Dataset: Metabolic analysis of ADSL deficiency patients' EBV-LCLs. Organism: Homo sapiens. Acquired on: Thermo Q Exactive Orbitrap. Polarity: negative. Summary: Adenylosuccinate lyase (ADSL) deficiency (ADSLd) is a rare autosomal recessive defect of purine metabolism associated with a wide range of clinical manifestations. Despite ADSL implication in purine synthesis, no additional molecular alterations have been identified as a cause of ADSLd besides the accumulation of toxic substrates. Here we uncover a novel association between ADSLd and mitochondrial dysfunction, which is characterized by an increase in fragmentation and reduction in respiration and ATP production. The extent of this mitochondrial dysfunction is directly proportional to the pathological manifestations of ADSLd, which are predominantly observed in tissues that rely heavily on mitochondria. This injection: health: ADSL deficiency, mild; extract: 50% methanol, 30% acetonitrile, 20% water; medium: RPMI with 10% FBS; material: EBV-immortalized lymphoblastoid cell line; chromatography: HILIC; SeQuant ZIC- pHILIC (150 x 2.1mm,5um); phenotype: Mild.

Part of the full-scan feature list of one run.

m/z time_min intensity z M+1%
96.988 18.13 1.7e6 - -
506.833 18.13 1.2e6 1 8
87.045 18.13 1.2e6 - -
190.955 18.13 1.0e6 1 3
202.953 18.13 8.7e5 - -
84.991 18.15 7.5e5 - -
90.971 18.19 9.8e5 - -
350.870 18.21 1.4e6 1 4
416.842 18.21 1.2e6 1 5
100.986 18.23 3.5e7 - -
244.906 18.23 4.7e6 1 2
310.878 18.23 2.6e6 1 4
288.896 18.23 8.3e5 - -
178.934 18.25 3.3e6 1 2
143.108 18.25 1.0e6 - -
204.913 18.28 5.8e6 1 3
93.035 18.28 3.1e6 - -
84.009 18.28 8.5e5 1 4
182.931 18.32 3.9e6 - -
326.852 18.32 1.0e6 - -
200.942 18.34 2.7e6 1 3
138.942 18.34 2.5e6 - -
260.880 18.34 1.8e6 1 4
220.887 18.38 5.5e6 1 2
116.960 18.42 1.7e7 1 1
160.949 18.42 9.7e6 1 2
95.986 18.42 4.7e6 1 1
198.905 18.42 2.9e6 1 2
236.861 18.42 2.5e6 1 2
72.970 18.42 2.1e6 - -
115.077 18.42 1.5e6 - -
276.854 18.42 1.1e6 - -
154.915 18.42 1.0e6 - -
139.976 18.45 6.5e6 - -
91.022 18.45 1.5e6 - -
216.916 18.45 8.6e5 - -
87.045 18.47 1.2e6 - -
172.917 18.47 7.7e5 - -
89.025 18.49 1.0e6 - -
84.009 18.51 8.1e5 - -
87.045 18.55 1.1e6 - -
91.022 18.57 1.7e6 - -
89.025 18.59 1.0e6 - -
94.981 18.61 4.7e6 - -
101.061 18.68 2.1e6 - -
90.971 18.68 2.0e6 - -
143.108 18.68 9.2e5 - -
94.993 18.68 7.9e5 - -
100.986 18.78 8.2e6 - -
94.981 18.78 4.9e6 - -
84.009 18.78 7.4e5 - -
87.045 18.83 1.1e6 - -
143.108 18.85 9.1e5 - -
156.943 18.91 7.6e5 - -
89.025 18.95 1.1e6 - -
96.970 19.00 1.2e6 - -
84.009 19.00 7.5e5 - -
90.971 19.02 2.2e6 - -
94.981 19.08 4.9e6 - -
94.993 19.08 1.0e6 - -
84.009 19.08 7.7e5 - -
93.035 19.17 3.0e6 - -
100.986 19.25 5.4e6 - -
94.981 19.25 5.1e6 - -
87.045 19.25 1.2e6 - -
94.993 19.27 1.0e6 - -
90.971 19.29 2.2e6 - -
143.108 19.38 9.1e5 - -
144.975 19.40 1.2e6 - -
94.993 19.40 1.0e6 - -
90.971 19.48 2.3e6 - -
94.993 19.53 1.1e6 - -
90.971 19.57 2.4e6 - -
93.035 19.59 2.8e6 - -
94.981 19.63 4.8e6 - -
194.906 19.63 1.8e6 - -
100.986 19.76 4.0e6 - -
94.981 19.89 4.7e6 - -
87.045 19.89 1.1e6 - -
93.035 19.97 2.7e6 - -
94.993 20.04 1.2e6 - -
90.971 20.06 2.5e6 - -
116.929 20.06 2.0e6 - -
94.981 20.08 4.8e6 - -
100.986 20.08 3.9e6 - -
87.045 20.08 1.1e6 - -
144.975 20.27 9.5e5 - -
91.022 20.32 1.5e6 - -
93.035 20.34 2.7e6 - -
90.971 20.34 2.5e6 - -
144.975 20.34 9.0e5 - -
94.993 20.38 1.4e6 - -
87.045 20.76 1.1e6 - -
169.098 20.76 1.1e6 1 9
143.108 20.78 8.7e5 - -
90.972 20.80 2.4e6 - -
87.045 20.85 1.2e6 - -
91.022 20.87 1.6e6 - -
144.975 20.87 8.4e5 - -
121.030 20.89 8.0e5 - -
116.929 20.91 7.2e6 - -
123.946 20.91 2.9e6 - -
194.906 20.91 2.5e6 - -
117.929 20.91 8.4e5 1 6
143.916 20.91 8.2e5 - -
90.971 20.93 2.3e6 - -
94.981 21.00 4.8e6 - -
144.975 21.06 8.0e5 - -
93.035 21.14 2.9e6 - -
94.981 21.17 5.0e6 - -
96.970 21.17 8.3e5 - -
91.022 21.21 1.7e6 - -
94.993 21.25 8.7e5 - -
93.035 21.42 3.0e6 - -
90.971 21.53 1.1e6 - -
143.108 21.53 9.5e5 - -
94.981 21.65 4.7e6 - -
105.936 21.65 8.3e5 - -
87.045 21.67 1.2e6 - -
90.971 21.67 1.1e6 - -
89.025 21.70 9.5e5 - -
84.009 21.74 8.4e5 - -
144.975 21.82 7.5e5 - -
93.035 21.84 3.2e6 - -
90.971 21.86 9.6e5 - -
89.025 21.86 9.5e5 - -
94.981 21.95 4.4e6 - -
94.981 22.01 4.6e6 - -
105.936 22.14 8.9e5 - -
116.929 22.18 2.9e6 - -
194.906 22.18 2.3e6 - -
121.030 22.27 8.5e5 - -
93.035 22.29 3.3e6 - -
94.981 22.33 4.6e6 - -
116.929 22.33 1.6e6 - -
93.035 22.37 3.2e6 - -
90.971 22.37 8.0e5 - -
84.009 22.40 9.0e5 - -
87.045 22.44 1.2e6 - -
93.035 22.50 3.3e6 - -
87.045 22.50 1.2e6 - -
84.009 22.59 9.0e5 - -
89.025 22.65 8.5e5 - -
94.981 22.67 4.6e6 - -
105.936 22.67 9.0e5 - -
84.009 22.76 9.1e5 - -
87.045 22.82 1.3e6 - -
93.035 22.84 3.4e6 - -
90.971 22.91 7.4e5 - -
105.936 22.95 8.7e5 - -
94.981 22.97 4.8e6 - -
89.025 23.12 7.8e5 - -
94.981 23.16 4.8e6 - -
105.936 23.16 8.5e5 - -
87.045 23.20 1.3e6 - -
93.035 23.22 3.2e6 - -
89.025 23.27 7.7e5 - -
105.936 23.29 8.6e5 - -
94.981 23.31 4.9e6 - -
87.045 23.33 1.2e6 - -
84.009 23.33 9.0e5 - -
93.035 23.41 3.5e6 - -
89.025 23.46 7.6e5 - -
87.045 23.56 1.3e6 - -
89.025 23.56 7.5e5 - -
138.020 23.63 9.1e5 - -
105.936 23.67 8.4e5 - -
93.035 23.71 3.5e6 - -
89.025 23.80 7.5e5 - -
87.045 23.82 1.3e6 - -
84.009 23.88 9.4e5 - -
91.022 23.96 1.8e6 - -
94.981 24.07 4.9e6 - -
89.024 24.09 7.3e5 - -
87.045 24.20 1.3e6 - -
87.045 24.35 1.3e6 - -
91.022 24.49 1.7e6 - -
94.981 24.62 4.9e6 - -
105.936 24.62 8.4e5 - -
93.035 24.66 3.5e6 - -
87.045 24.66 1.3e6 - -
105.936 24.75 8.0e5 - -
94.981 24.77 4.8e6 - -
